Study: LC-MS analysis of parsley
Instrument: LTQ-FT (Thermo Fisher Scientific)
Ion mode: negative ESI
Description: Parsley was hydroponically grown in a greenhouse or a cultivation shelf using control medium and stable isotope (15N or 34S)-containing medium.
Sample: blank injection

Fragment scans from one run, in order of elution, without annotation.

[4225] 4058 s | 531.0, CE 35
281.2 768
325.2 548
331.2 880
381.1 801
403.4 812
433.9 585
447.1 526
475.1 398
479.4 574
482.2 542
484.2 450
487.4 945
494.3 368
513.3 999

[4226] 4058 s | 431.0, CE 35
169.0 473
229.0 122
281.0 999
286.9 181
315.1 169
372.5 162
385.4 543
387.3 573
392.1 253
402.7 131
411.0 216
412.4 817
413.4 728
414.5 120

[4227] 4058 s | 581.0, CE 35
169.1 306
218.9 333
281.1 348
317.1 366
319.0 245
381.2 767
484.3 730
522.2 354
534.2 503
535.4 542
537.3 266
561.4 999
562.6 308
563.6 716

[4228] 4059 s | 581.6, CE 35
168.9 264
281.1 472
331.2 333
381.0 999
391.5 278
432.3 286
476.5 270
491.2 230
512.9 675
523.7 252
535.3 478
537.1 859
545.6 307
563.4 431

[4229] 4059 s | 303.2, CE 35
285.2 999
287.1 26

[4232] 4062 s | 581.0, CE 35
280.9 429
304.3 546
330.7 730
381.3 647
391.2 442
429.1 716
484.3 464
511.1 462
535.3 608
536.3 802
537.3 999
544.4 451
552.6 446
564.3 641

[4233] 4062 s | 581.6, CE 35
319.1 401
331.1 472
381.1 999
424.1 394
431.2 329
484.2 351
485.2 716
491.6 366
522.8 827
535.0 436
537.2 559
547.8 352
561.2 557
563.2 782

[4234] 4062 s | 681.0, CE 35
251.1 504
281.0 732
285.2 391
289.4 252
419.1 571
431.2 629
576.8 404
592.9 382
618.7 253
633.9 349
635.1 999
636.5 243
658.9 391
663.1 277

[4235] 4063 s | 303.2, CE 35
258.9 21
285.2 999

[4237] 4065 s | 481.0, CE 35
169.1 206
184.9 151
212.6 158
245.0 367
281.0 999
295.2 196
331.0 898
333.0 318
339.2 154
434.7 572
436.7 454
444.9 152
462.5 608
464.0 393

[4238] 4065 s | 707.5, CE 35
277.3 999
279.4 546
409.0 117
420.2 84
445.2 209
447.4 131
455.0 81
594.1 114
623.8 167
638.9 103
639.9 111
660.6 234
663.0 201
669.9 99

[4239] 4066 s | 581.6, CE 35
169.1 285
281.1 583
285.5 447
445.0 308
477.7 999
485.4 367
505.4 299
521.8 325
525.3 389
534.9 319
537.3 280
561.2 337
563.5 805
564.1 486

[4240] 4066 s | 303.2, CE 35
285.3 999
287.1 26

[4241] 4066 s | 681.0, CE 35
381.2 999
431.1 985
512.0 357
581.4 454
590.6 379
625.5 872
634.7 845
637.4 388
647.4 493
648.2 369
653.6 789
661.3 400
662.1 535
663.6 386

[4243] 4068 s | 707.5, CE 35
277.3 432
279.4 999
309.2 70
365.3 102
377.3 83
447.3 69
505.3 122
521.2 66
537.0 65
629.0 70
661.5 65
672.2 75
687.0 99
689.4 236

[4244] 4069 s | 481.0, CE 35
219.0 443
245.1 261
281.0 894
331.1 999
336.3 205
377.0 160
401.4 158
421.3 170
434.1 240
435.2 370
437.3 335
445.3 260
451.9 273
461.3 174

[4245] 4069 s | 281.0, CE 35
96.9 195
112.1 43
179.5 82
182.6 117
215.1 42
219.1 86
235.0 81
237.0 999
241.0 43
251.2 50
252.8 96
261.2 65
263.1 866
265.1 962

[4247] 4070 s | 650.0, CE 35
259.1 85
318.5 84
393.4 157
533.4 109
571.5 196
581.8 89
587.6 228
588.5 84
589.4 131
603.3 320
604.4 999
613.0 323
630.2 192
631.6 96

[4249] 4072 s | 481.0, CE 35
218.8 682
228.0 269
245.1 723
281.0 999
289.0 225
331.0 288
333.3 312
337.5 260
357.2 276
383.3 327
437.0 814
443.0 244
445.3 579
462.4 558

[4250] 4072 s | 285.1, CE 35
211.0 21
223.2 187
225.2 27
241.3 572
243.1 22
249.3 41
251.3 26
257.2 62
265.6 26
267.1 999
268.0 57
269.1 225
270.3 73

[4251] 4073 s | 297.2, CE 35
170.0 51
183.0 999
184.0 77
198.0 98
198.9 43
225.2 31
233.3 172
234.2 27
235.2 89
253.1 142
269.1 42
279.1 174
281.1 55
297.2 126

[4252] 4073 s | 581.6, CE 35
230.2 307
311.0 300
331.2 975
369.3 333
381.1 320
448.1 558
493.7 321
535.4 378
537.3 578
540.4 999
543.2 752
553.5 678
561.4 444
562.4 376

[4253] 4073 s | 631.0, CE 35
281.2 800
293.3 388
347.7 522
417.1 281
431.2 255
489.2 256
563.1 255
573.2 999
603.5 246
610.9 461
611.9 717
613.4 308
614.9 981
630.6 315

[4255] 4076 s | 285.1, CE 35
201.3 41
205.3 41
223.2 61
225.4 53
227.2 34
239.1 36
240.7 99
241.3 707
243.3 34
251.3 34
266.3 123
267.2 999
268.4 110
269.1 277

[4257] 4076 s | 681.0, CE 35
205.3 390
255.3 449
280.9 571
381.1 999
431.0 400
539.2 468
550.1 404
564.7 390
576.1 409
588.4 437
617.7 513
635.1 567
662.4 872
663.4 418

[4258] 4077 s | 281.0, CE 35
97.1 47
125.1 60
131.7 25
139.2 31
167.0 32
206.8 32
209.2 57
213.2 46
235.3 102
237.0 534
263.0 438
265.1 999

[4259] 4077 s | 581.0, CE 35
169.0 249
319.0 171
331.1 335
381.1 348
386.4 225
465.9 228
484.4 288
519.5 228
534.7 999
537.3 479
544.0 284
545.1 335
548.4 239
562.7 492

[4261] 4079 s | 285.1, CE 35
200.9 31
207.2 31
211.6 25
220.0 25
223.2 181
224.1 24
239.2 36
240.3 23
241.2 648
265.2 101
266.2 26
267.0 999
268.1 51
269.2 349

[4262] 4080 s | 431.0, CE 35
169.0 566
224.7 203
281.0 345
318.4 237
345.2 224
349.5 307
362.8 206
385.1 999
386.3 448
394.3 282
402.2 331
411.2 271
412.4 662
413.4 621

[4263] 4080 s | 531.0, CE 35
218.9 466
297.1 293
331.1 581
339.3 645
381.0 485
399.1 300
434.4 566
484.9 711
487.0 601
487.6 255
494.6 999
502.2 340
512.1 475
513.2 350

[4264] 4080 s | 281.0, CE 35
184.2 37
193.1 60
197.2 59
213.1 195
222.8 82
225.3 37
235.1 114
237.1 482
239.2 71
252.3 58
261.1 55
263.2 999
265.1 827
281.1 118

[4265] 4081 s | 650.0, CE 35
301.1 183
365.4 272
391.0 182
466.2 272
476.2 164
500.4 235
581.9 185
604.0 999
604.6 207
605.5 227
608.9 253
614.4 240
632.0 335
633.8 162

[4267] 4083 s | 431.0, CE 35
168.9 544
209.0 242
257.1 318
280.9 717
369.1 241
373.2 325
385.0 690
386.3 383
387.2 708
391.2 706
397.3 244
412.6 999
413.5 842
421.5 305

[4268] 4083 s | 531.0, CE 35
168.9 534
269.1 487
281.0 649
331.1 999
434.4 691
463.2 210
469.3 344
484.3 190
485.1 680
486.6 650
494.7 179
511.7 208
512.4 390
513.2 411

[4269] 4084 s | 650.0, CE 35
446.8 304
462.1 343
493.1 302
508.2 594
540.0 421
599.3 319
603.1 986
604.2 999
605.6 253
606.6 603
617.1 446
627.0 240
630.8 742
632.3 332

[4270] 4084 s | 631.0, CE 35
242.2 999
269.1 376
381.1 732
456.1 518
486.1 417
572.5 933
584.7 953
585.3 382
586.3 974
587.1 858
598.6 873
601.0 573
610.4 431
612.2 863

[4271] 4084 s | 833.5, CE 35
255.1 370
391.2 678
522.5 475
571.3 999
627.2 440
643.7 378
705.8 367
767.0 324
769.8 296
787.7 396
788.7 630
799.3 298
813.6 734
815.7 350

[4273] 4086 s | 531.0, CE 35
168.9 230
219.1 430
268.9 676
281.2 754
331.0 999
403.3 301
434.1 370
451.5 333
462.9 276
469.4 230
487.4 275
491.0 235
512.2 529
513.7 370

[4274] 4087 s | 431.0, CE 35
169.0 498
201.3 203
231.0 285
281.1 507
348.4 193
385.0 194
386.5 999
394.2 406
403.1 463
411.1 456
412.3 511
413.5 586
414.5 354
416.2 282

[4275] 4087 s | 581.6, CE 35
281.2 312
331.0 999
369.7 307
381.2 484
397.7 203
431.0 544
431.9 308
491.1 424
535.3 333
538.1 197
541.2 271
543.4 330
561.1 432
563.4 739

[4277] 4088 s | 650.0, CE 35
389.9 178
395.3 314
401.6 131
466.5 155
554.3 160
556.4 146
567.7 131
603.4 638
604.3 999
605.5 166
606.6 170
620.5 257
631.4 406
633.6 197

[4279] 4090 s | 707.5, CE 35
277.3 778
279.2 999
377.9 120
447.4 308
529.2 114
559.5 155
591.9 120
640.8 110
661.0 270
663.0 251
669.5 143
672.4 161
687.0 118
689.9 115

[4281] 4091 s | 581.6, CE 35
281.2 903
331.1 540
367.4 530
435.1 699
485.5 527
493.2 293
495.1 314
497.1 298
523.3 475
533.6 224
535.9 330
536.7 302
561.0 352
563.3 999

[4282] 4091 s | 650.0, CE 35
444.0 168
457.5 339
505.5 98
567.9 105
569.6 106
576.5 98
581.8 119
582.6 210
591.4 93
603.5 544
604.3 999
605.4 182
631.3 245
632.4 448

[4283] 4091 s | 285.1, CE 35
92.8 96
183.1 100
206.3 99
223.2 119
226.3 96
239.8 185
241.3 836
242.3 999
249.2 148
258.1 93
267.2 751
268.0 621
269.1 610
270.2 330

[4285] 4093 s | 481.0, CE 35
168.9 319
219.0 330
231.0 187
281.1 999
331.1 501
396.4 183
418.8 172
421.2 436
422.3 193
434.4 676
435.9 518
442.3 183
445.5 288
463.1 745

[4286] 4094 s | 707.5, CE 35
277.2 716
279.3 999
445.3 186
447.2 142
479.0 103
591.1 41
605.7 39
606.6 114
607.5 143
646.9 82
661.1 449
663.5 38
679.9 94
690.0 119

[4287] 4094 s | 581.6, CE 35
269.1 568
281.1 999
381.2 431
469.4 383
495.0 477
517.0 339
523.3 316
534.9 699
537.0 904
538.0 757
545.2 335
553.4 490
561.3 383
563.3 691

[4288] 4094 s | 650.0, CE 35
231.9 82
555.5 133
561.4 56
588.8 556
596.6 96
602.9 123
603.5 56
604.3 999
612.2 245
613.2 97
614.1 51
623.7 134
631.9 391
650.1 173

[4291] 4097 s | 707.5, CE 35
277.4 375
279.3 999
393.3 135
452.2 116
540.7 201
571.5 160
623.0 150
659.2 132
661.5 346
681.4 105
687.1 76
688.5 84
689.9 94
694.8 75

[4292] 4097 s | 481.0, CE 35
169.0 180
245.2 276
250.0 146
281.2 999
331.0 371
365.1 314
392.6 145
421.2 143
422.4 133
435.1 501
435.9 243
437.2 383
462.3 262
463.4 686

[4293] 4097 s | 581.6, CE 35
331.0 536
381.2 529
431.0 480
497.2 681
535.3 619
536.1 518
537.3 468
541.7 360
544.2 364
545.2 687
558.0 613
561.2 731
563.1 999
572.5 373

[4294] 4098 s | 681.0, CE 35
279.1 357
281.1 454
330.9 279
341.5 532
381.0 327
559.4 289
580.4 241
601.6 293
619.4 279
632.8 732
634.3 356
638.5 554
660.9 746
662.7 999

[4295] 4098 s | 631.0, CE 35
430.9 838
481.1 374
491.4 332
514.4 261
556.3 338
566.4 405
571.2 290
585.1 301
590.9 394
594.8 259
603.3 271
611.1 928
612.4 999
613.1 328

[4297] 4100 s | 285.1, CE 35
183.0 25
197.2 41
205.1 44
223.1 73
225.1 68
227.0 32
239.2 30
241.2 482
249.3 53
257.3 21
267.1 999
267.9 52
269.2 285

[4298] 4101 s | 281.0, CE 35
97.0 137
138.0 54
179.1 185
235.9 54
237.1 898
238.2 86
251.0 83
252.0 72
253.0 105
263.2 999
265.2 964
275.0 60
277.0 86
280.9 208

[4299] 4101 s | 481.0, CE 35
168.9 247
219.0 217
281.1 787
311.3 233
330.9 709
379.3 158
393.3 211
419.1 215
423.2 370
435.5 233
437.1 999
445.1 522
463.3 391
464.5 144

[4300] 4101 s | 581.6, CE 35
169.2 491
281.0 446
319.2 346
381.2 694
395.3 340
448.2 467
518.2 318
535.0 999
545.1 759
546.2 355
558.7 482
562.2 545
563.7 596
581.3 321

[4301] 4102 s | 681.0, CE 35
219.0 494
250.1 321
275.4 999
281.1 322
317.3 630
369.1 308
431.4 349
504.4 572
565.6 266
593.4 415
623.8 282
634.3 304
658.8 626
660.9 424

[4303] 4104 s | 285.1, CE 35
169.1 27
179.2 23
205.1 32
221.2 23
223.2 97
225.3 29
239.2 42
241.2 503
243.3 37
249.1 51
265.4 22
267.1 999
269.2 228
